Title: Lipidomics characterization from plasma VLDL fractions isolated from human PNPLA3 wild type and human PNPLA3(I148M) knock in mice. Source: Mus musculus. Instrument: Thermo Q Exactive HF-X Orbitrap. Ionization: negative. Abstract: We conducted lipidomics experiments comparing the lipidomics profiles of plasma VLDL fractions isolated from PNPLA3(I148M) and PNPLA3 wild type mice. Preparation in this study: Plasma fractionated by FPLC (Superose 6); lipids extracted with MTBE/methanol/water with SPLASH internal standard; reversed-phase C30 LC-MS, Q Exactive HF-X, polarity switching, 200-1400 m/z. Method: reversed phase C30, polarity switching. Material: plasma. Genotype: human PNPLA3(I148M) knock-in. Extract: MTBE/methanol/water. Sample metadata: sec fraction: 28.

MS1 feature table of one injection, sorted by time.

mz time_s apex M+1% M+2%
510.8909 746 8.3e4 - -
249.0020 747 2.4e5 - -
902.5947 747 2.1e5 68 -
588.9007 747 1.5e5 - -
474.9332 747 1.2e5 - -
746.5154 747 1.1e5 - -
673.5069 747 1.0e5 - -
870.5498 748 9.1e4 - -
315.1034 748 8.1e4 - -
375.1524 748 7.9e4 - -
337.9063 748 7.8e4 - -
485.9585 749 8.6e4 - -
239.1293 749 8.3e4 - -
1030.5248 749 7.9e4 - -
962.5369 750 3.3e5 54 -
436.9781 750 8.3e4 - -
957.5231 751 1.3e5 - -
940.5424 751 9.5e4 - -
555.4984 751 9.5e4 - -
743.5960 751 8.3e4 - -
816.5331 751 2.8e5 58 42
206.8973 751 2.7e5 - -
909.5740 751 2.6e5 55 -
224.9849 751 1.3e5 - -
434.9810 752 1.0e5 - -
397.3690 752 9.8e4 - -
483.9615 752 9.4e4 - -
558.8688 752 9.3e4 - -
473.9399 752 8.4e4 - -
219.0984 752 7.8e4 - -
956.5209 753 2.3e5 - -
505.9038 753 1.5e5 - -
843.5527 753 1.3e5 - -
424.9340 753 1.3e5 - -
727.6503 753 9.7e4 - -
362.8762 753 8.0e4 - -
744.5658 754 3.2e5 48 -
675.5218 754 2.5e5 46 -
299.1484 754 8.0e4 - -
249.0406 755 2.6e5 - -
629.5169 755 1.2e5 - -
481.4634 755 9.5e4 - -
656.8230 755 8.7e4 - -
528.4703 755 8.1e4 - -
896.5559 756 3.2e5 - -
248.9375 756 1.7e5 - -
343.1741 756 8.3e4 - -
312.9113 757 1.7e5 - -
337.9065 757 1.2e5 - -
570.8902 758 2.1e5 - -
538.9266 758 1.4e5 - -
562.8745 758 1.2e5 - -
550.9453 758 9.8e4 - -
213.1502 758 9.2e4 - -
794.9528 758 8.7e4 - -
827.0080 758 8.4e4 - -
844.9489 758 1.5e5 - -
213.1442 758 1.5e5 - -
312.0428 758 1.3e5 - -
654.8260 758 1.1e5 - -
988.5525 759 1.4e5 - -
859.5359 759 1.1e5 - -
552.9430 759 1.0e5 - -
306.1063 759 9.8e4 - -
879.5954 760 1.3e5 - -
411.3851 760 1.2e5 - -
203.0205 760 9.2e4 - -
236.9298 760 8.1e4 - -
248.8270 760 8.1e4 - -
248.8959 761 2.4e5 - -
248.7297 761 1.2e5 - -
649.5531 761 1.1e5 - -
304.1267 761 8.4e4 - -
244.1136 762 3.9e5 - -
885.5745 762 3.6e5 - -
257.1256 762 1.4e5 - -
303.1317 763 1.1e5 - -
932.5183 764 3.2e5 51 -
201.0989 764 2.2e5 - -
455.4114 764 1.6e5 - -
229.1305 764 9.8e4 - -
886.5780 765 2.1e5 - -
916.5430 765 2.0e5 - -
218.0781 765 1.7e5 - -
886.5256 765 1.1e5 - -
273.1206 765 7.9e4 - -
726.6480 765 2.8e5 - -
803.1593 765 2.0e5 - -
819.5521 765 1.7e5 - -
499.4363 765 1.6e5 - -
294.1795 765 1.5e5 - -
275.1368 765 1.4e5 - -
231.1100 765 1.2e5 - -
276.1036 765 1.1e5 - -
993.4923 765 8.5e4 - -
448.9967 765 8.0e4 - -
301.5256 765 7.9e4 - -
938.5373 766 3.0e5 67 -
803.9789 766 1.8e5 - -
527.4672 766 1.8e5 - -
329.1584 766 1.4e5 - -
244.1069 766 7.9e4 - -
208.0725 767 1.5e5 - -
805.5268 767 1.1e5 - -
749.5820 768 3.3e5 - -
224.9802 769 1.8e5 - -
558.8678 770 9.4e4 - -
526.8171 771 9.2e4 - -
207.1441 772 1.6e5 - -
207.1501 772 1.2e5 - -
835.5334 773 2.0e5 77 -
844.9484 773 1.4e5 - -
207.3953 773 8.6e4 - -
688.9584 773 2.2e5 - -
768.5559 773 1.4e5 - -
772.9594 773 1.4e5 - -
498.7855 773 1.2e5 - -
894.5497 773 8.6e4 - -
964.5522 774 1.1e5 81 -
249.0095 775 1.6e5 - -
897.5685 776 3.0e5 - -
250.1606 776 9.8e4 - -
1006.5243 776 9.3e4 - -
427.1566 777 1.6e5 - -
396.8915 778 1.2e5 - -
624.8590 778 1.1e5 - -
642.8078 778 9.4e4 - -
510.8908 778 7.8e4 - -
861.5510 780 2.1e5 58 -
310.9313 780 1.4e5 - -
378.9189 780 1.1e5 - -
610.8433 780 1.0e5 - -
316.9484 780 1.0e5 - -
860.5830 781 9.3e4 - -
616.8705 781 9.2e4 - -
248.9494 782 2.0e5 - -
384.9361 782 1.0e5 - -
357.0641 782 9.0e4 - -
243.0604 782 8.4e4 - -
761.5834 782 1.8e5 51 -
249.9636 782 1.1e5 - -
262.0751 782 1.0e5 - -
640.8105 782 9.5e4 - -
339.9048 782 8.3e4 - -
562.8745 783 2.5e5 - -
574.8852 783 2.2e5 - -
876.5782 783 2.1e5 51 -
538.9268 783 1.7e5 - -
296.9819 783 1.3e5 - -
652.8293 783 9.3e4 - -
344.0911 784 1.2e5 - -
248.8295 784 1.2e5 - -
576.8823 784 9.3e4 - -
301.0767 785 8.5e4 - -
536.9297 786 2.0e5 - -
331.1130 786 8.1e4 - -
422.9367 786 8.0e4 - -
933.5804 787 1.6e5 60 -
927.5644 788 1.1e5 - -
797.1898 788 8.0e4 - -
590.8330 789 1.6e5 - -
508.8692 789 1.5e5 - -
553.8805 789 1.1e5 - -
540.8346 789 1.0e5 - -
564.8956 789 1.0e5 - -
551.8837 789 9.4e4 - -
558.8694 789 8.0e4 - -
588.8359 789 2.3e5 - -
522.9105 789 2.2e5 - -
532.9317 789 1.9e5 - -
885.0653 789 1.6e5 - -
762.6014 789 1.5e5 - -
434.9808 789 1.4e5 - -
735.5833 789 1.3e5 - -
280.0901 789 9.8e4 - -
315.0820 789 8.8e4 - -
541.8622 789 8.0e4 - -
486.9524 790 2.4e5 - -
248.9449 790 2.3e5 - -
1015.5092 790 1.9e5 48 -
232.9319 790 1.6e5 - -
886.0643 790 1.5e5 - -
519.9196 790 1.4e5 - -
787.5772 790 1.2e5 - -
375.1526 790 1.2e5 - -
471.9431 790 1.1e5 - -
880.6176 790 1.0e5 - -
400.1091 790 9.1e4 - -
719.5874 790 9.1e4 - -
239.0671 790 8.3e4 - -
483.9612 790 8.1e4 - -
496.9737 790 8.0e4 - -
743.5960 790 8.0e4 - -
299.9192 791 3.1e5 - -
221.3945 791 3.1e5 21 -
709.6480 791 2.8e5 - -
210.8837 791 2.6e5 - -
221.6384 791 2.6e5 - -
514.9218 791 2.6e5 - -
492.8564 791 2.4e5 - -
